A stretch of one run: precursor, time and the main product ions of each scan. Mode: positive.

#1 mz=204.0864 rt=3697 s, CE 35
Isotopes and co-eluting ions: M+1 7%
186.0185:35 167.9434:100 156.0554:23 150.0085:13 144.9516:2 143.9537:16 138.0010:34 126.8484:3 125.9543:25 114.0029:63 109.9597:2 96.8748:2

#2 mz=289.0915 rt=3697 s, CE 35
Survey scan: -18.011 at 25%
280.3275:52 271.1895:100 261.1141:20 253.0571:33 243.1299:21 225.1135:11 223.0897:15 200.9188:10 199.9794:11 198.8778:20 194.7994:12 168.9096:12 144.9521:15 127.0029:51

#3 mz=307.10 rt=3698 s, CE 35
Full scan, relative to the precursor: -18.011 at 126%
289.1932:100 270.9374:8 253.3073:6 242.9550:3 241.1666:5 235.0804:8 224.9712:3 211.1442:6 207.0019:3 162.9624:4 153.1357:5 145.0150:11

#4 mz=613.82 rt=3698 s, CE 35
595.6206:19 578.2484:46 554.4611:35 542.8243:70 460.9361:29 450.4350:34 433.3583:54 420.1597:48 392.8946:100 391.0052:22 383.3989:39 376.0793:38 325.1784:14 293.1469:16

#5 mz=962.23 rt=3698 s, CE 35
943.6667:62 888.6097:35 857.4408:17 340.1230:100

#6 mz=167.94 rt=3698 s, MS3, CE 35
149.9559:84 138.0221:40 127.2738:3 125.9633:35 122.1503:13 110.0039:100 109.0488:13

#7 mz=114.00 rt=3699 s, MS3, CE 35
95.9157:100

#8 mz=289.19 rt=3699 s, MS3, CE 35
271.2291:25 253.0266:100 243.1934:32 231.1461:69 228.1225:50 201.1849:35 188.9162:93 158.7137:32

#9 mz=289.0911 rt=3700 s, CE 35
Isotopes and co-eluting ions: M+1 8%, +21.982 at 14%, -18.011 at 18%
280.2187:22 271.0788:100 261.0344:5 258.9334:6 253.0684:18 244.9318:6 225.1978:5 223.1488:8 211.0013:8 200.0421:14 193.0773:12 175.0653:5 165.1887:7 126.9768:58

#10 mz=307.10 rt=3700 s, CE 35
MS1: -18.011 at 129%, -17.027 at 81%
289.9903:4 289.0278:100 279.1343:5 275.7565:6 271.0608:31 267.8017:5 253.0047:5 245.1882:4 228.9898:4 217.0100:7 181.1461:8 175.1584:4 145.0351:39 137.0964:5

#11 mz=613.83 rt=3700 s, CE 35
595.5207:52 538.0648:100 513.5659:17 493.1411:70 460.9400:48 451.2031:56 433.7157:35 433.0480:38 399.1601:70 313.1618:19 291.1229:54 233.1972:47 204.7937:19

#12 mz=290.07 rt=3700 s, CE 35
280.9877:51 272.9945:9 272.0127:22 259.9413:3 259.1886:10 244.1170:4 214.1788:12 200.0283:100 190.1861:23 160.8822:4 132.9823:3 126.8913:3

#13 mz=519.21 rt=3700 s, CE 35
502.3328:33 501.4521:100 483.4943:47 473.5242:7 453.2432:71 441.3974:11 417.4760:12 411.0350:19 391.3239:71

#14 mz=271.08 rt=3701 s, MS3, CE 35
253.2769:100 243.1656:22 225.1969:42 223.2495:44 216.8551:43 211.0446:93 181.0179:73 159.1912:57 94.7639:31

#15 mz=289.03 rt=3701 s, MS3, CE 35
271.1437:100 246.0684:48 225.2534:26 193.0223:67 184.8518:24 122.9950:64 86.8304:22

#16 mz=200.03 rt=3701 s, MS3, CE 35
190.9850:100 182.0446:10 170.0276:38 161.1008:5 154.9830:31 146.0486:8

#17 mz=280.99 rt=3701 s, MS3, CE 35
272.2977:9 263.3017:13 245.1357:8 242.0910:13 200.0249:100 191.0300:7

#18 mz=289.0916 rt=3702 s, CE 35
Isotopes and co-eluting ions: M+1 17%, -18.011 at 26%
280.1459:11 271.1467:100 258.9526:6 253.0938:29 247.1702:5 243.0145:12 229.0710:18 223.0752:11 207.1732:7 199.0217:7 193.9465:5 169.1157:7 145.1504:9 126.9731:54

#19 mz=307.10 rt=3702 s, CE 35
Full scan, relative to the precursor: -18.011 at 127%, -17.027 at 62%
297.6980:10 289.0529:100 278.8736:12 271.0679:30 265.1118:4 252.9225:13 249.0450:9 244.7622:5 243.0388:10 228.1954:7 211.0032:4 198.9591:6 190.9723:16 144.9561:29

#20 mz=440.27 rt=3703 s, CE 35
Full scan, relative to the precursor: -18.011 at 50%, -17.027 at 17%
431.1704:20 423.2555:16 421.8706:100 409.2786:15 404.8331:23 395.0990:32 387.0270:38 382.2520:35 310.3376:26 242.8913:19 235.1861:15 204.9324:26 199.0212:15 149.1638:16

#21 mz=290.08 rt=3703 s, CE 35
281.0636:9 271.9269:5 200.0641:100 190.9790:5

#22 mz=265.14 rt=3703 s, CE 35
247.1446:100 243.1517:7 237.0314:6 229.0207:12 218.9768:45 211.0030:6 208.9930:30 205.0481:18 200.7780:12 187.1745:31 183.0077:5 175.0510:6 166.8338:11 163.0157:21

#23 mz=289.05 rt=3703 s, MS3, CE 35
271.0411:100 253.2622:36 241.1224:12 205.2366:21 191.0206:10 166.5763:9 110.6847:24

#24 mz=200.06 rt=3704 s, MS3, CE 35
191.6111:4 190.9952:100 185.0684:3 182.0624:10 170.0549:36 164.1656:3 162.3244:2 161.2858:4 155.0685:30 145.9632:4

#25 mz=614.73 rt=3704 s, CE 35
605.2372:77 597.1770:100 596.4811:66 589.6972:52 586.6478:49 578.0176:34 554.4427:36 553.4532:60 524.4080:89 523.3887:50 455.6707:86 443.9449:53 443.2960:85 411.1312:36

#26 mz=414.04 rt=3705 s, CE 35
397.2822:11 396.3620:58 395.3997:100 378.2861:11 373.2576:7 353.3627:11 339.1321:7 325.2337:17 324.0501:64 311.1585:7 301.3710:10 296.7501:8 261.1595:8 254.8069:9

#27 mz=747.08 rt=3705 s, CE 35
743.0748:11 737.5173:67 728.2839:45 711.7910:14 694.8214:64 584.6083:100 583.4200:27 508.8740:64 504.9539:15

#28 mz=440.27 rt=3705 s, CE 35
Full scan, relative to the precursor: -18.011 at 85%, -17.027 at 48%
422.2656:88 404.8777:100 399.4294:15 396.1029:15 369.3532:37 319.3770:53 303.9880:32 230.0379:27 223.2661:42 199.2506:44 175.2087:17

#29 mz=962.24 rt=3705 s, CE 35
944.3397:27 943.5961:89 930.5764:68 878.2846:38 825.7137:100 641.4711:40 499.4783:21 441.2599:37 320.3154:55

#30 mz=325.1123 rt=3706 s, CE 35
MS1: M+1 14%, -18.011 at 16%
307.1151:50 288.9122:100 288.2383:26 271.0406:36 269.2078:79 268.1740:79 258.8504:16 258.0546:4 253.1688:7 241.1348:4 229.1390:4 212.1142:6 210.8976:4 162.8012:17

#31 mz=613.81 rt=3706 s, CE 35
581.3328:39 571.4207:90 570.3638:26 549.7269:48 523.1804:27 519.4504:29 468.1381:57 454.4691:45 452.2263:54 434.3143:73 381.4559:100 353.3732:54 329.2536:42 295.3212:26

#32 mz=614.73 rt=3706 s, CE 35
598.1882:100 558.2182:41 530.8054:28 452.4381:51 311.2091:47

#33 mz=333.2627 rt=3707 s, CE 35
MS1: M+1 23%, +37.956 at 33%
314.7214:18 297.2972:100 291.3085:4 287.2299:6 280.1117:6 242.9713:2 242.1467:2 237.2133:2 198.2138:3 179.0085:2 158.9527:3

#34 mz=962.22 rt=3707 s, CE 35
925.0516:100 871.8788:34 862.1191:66 808.8494:30 377.4095:65

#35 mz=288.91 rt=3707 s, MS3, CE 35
271.0720:100 205.2382:49 139.2948:13

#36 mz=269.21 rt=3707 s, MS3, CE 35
253.1475:7 213.1366:100 212.1249:21 183.0439:3

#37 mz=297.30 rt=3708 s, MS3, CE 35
279.0677:100 261.1047:20 251.4464:6 237.1582:14 177.3831:7 173.1772:6

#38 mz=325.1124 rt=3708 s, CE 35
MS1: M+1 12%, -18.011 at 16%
307.0399:21 288.7532:100 278.9401:2 271.0245:16 269.1212:48 268.1089:49 258.8183:12 253.2147:6 217.1907:5 162.9591:16

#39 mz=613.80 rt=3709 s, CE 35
595.8007:100 568.1634:26 553.3849:25 544.1238:70 452.0345:13 451.1387:11 434.2707:14 433.3198:31 400.3054:23 353.2787:13 261.2567:30 253.0604:6

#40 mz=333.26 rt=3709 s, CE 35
315.1936:100 297.0640:93 289.1750:10 279.0566:7 252.2335:7

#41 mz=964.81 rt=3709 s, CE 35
946.4468:100 802.0358:33 768.5327:39 766.1492:20 750.4528:27

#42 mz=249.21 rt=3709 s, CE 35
230.8697:11 221.0021:2 213.0058:15 208.0441:5 203.1481:7 195.1018:7 182.0320:10 178.8746:6 175.0615:10 173.1047:100 160.1103:12 114.8499:36

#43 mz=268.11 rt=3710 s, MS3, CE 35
252.2000:8 213.0756:18 212.0269:100

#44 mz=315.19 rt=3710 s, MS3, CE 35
297.1903:100 261.1731:25

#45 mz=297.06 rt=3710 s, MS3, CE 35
279.2178:100 243.2193:18 223.2968:11 150.6649:8

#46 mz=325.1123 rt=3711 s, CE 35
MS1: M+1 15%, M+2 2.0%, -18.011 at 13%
307.1031:25 295.0074:6 288.8126:100 287.7808:8 280.9396:8 270.9821:21 269.1271:57 268.1633:39 258.8159:25 253.0198:6 199.0252:10 162.9939:14 144.9976:7 126.9866:4

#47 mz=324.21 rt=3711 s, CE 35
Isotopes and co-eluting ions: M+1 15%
288.3042:2 268.2597:100 221.9892:2 212.0583:3

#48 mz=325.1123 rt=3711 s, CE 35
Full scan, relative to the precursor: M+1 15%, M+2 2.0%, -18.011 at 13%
309.2000:37 308.2255:100 290.0594:75 279.8268:12 271.9928:10 269.1791:83 268.1508:55 265.9469:6 236.1499:73 228.1585:12 227.0555:19 217.2397:8 215.1835:18 214.1968:15

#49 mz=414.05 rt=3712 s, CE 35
404.6595:14 395.9767:39 395.3210:61 382.2880:13 372.9398:16 368.2863:10 365.1426:9 339.3967:10 324.0547:100 301.0323:12 300.0259:14 294.1604:24 255.2440:16 223.2553:19

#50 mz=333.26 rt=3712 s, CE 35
316.0984:2 314.9833:57 297.1569:100 287.3192:2 279.3232:6 274.9195:6 269.3177:5 261.0383:5 215.0801:3 211.1629:5

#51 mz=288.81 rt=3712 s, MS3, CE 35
271.1545:100 252.9077:62 228.7583:10 224.7367:22 222.7807:14 211.0466:22 169.0541:43 159.2289:51 148.9705:15 124.8444:19 108.9886:9

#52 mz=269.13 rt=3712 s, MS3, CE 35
239.1644:10 213.1831:100 212.1163:58

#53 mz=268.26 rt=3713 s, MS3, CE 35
252.2853:3 212.1573:100

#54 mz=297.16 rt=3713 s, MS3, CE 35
279.1584:100 223.2341:41 219.0112:15 193.1642:12 143.2519:12

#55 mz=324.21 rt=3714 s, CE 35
268.2093:100 212.0378:3

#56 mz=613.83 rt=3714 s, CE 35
596.3548:77 595.2221:42 578.4743:89 560.5908:19 521.0212:19 493.9429:65 487.0522:44 454.5446:55 434.2949:35 433.3030:100 389.3279:27 364.0920:43 309.0693:31 239.9547:20

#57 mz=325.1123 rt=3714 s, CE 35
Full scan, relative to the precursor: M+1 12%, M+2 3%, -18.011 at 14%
308.9144:8 308.1309:29 289.7821:100 288.1237:7 270.2549:10 269.2092:47 259.9933:7 254.3010:12 241.8471:6 233.1272:8 212.2506:13 197.0780:4 162.9377:7 136.0327:18

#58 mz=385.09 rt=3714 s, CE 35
367.1839:100 365.8719:6 349.0827:39 342.1434:4 339.1312:4 325.0884:64 307.0157:12 297.1751:10 295.1266:47 293.2653:5 277.0210:10 265.1041:8 259.0771:5 213.1101:4

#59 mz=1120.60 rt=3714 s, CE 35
990.3214:85 451.2591:100 350.1707:57

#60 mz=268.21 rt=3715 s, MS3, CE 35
252.1507:6 212.1214:100

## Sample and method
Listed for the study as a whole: food metagenome, blank sample
MS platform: LTQ-FT (Thermo Fisher Scientific)
Sample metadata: food: Honey; organism: food metagenome
Title: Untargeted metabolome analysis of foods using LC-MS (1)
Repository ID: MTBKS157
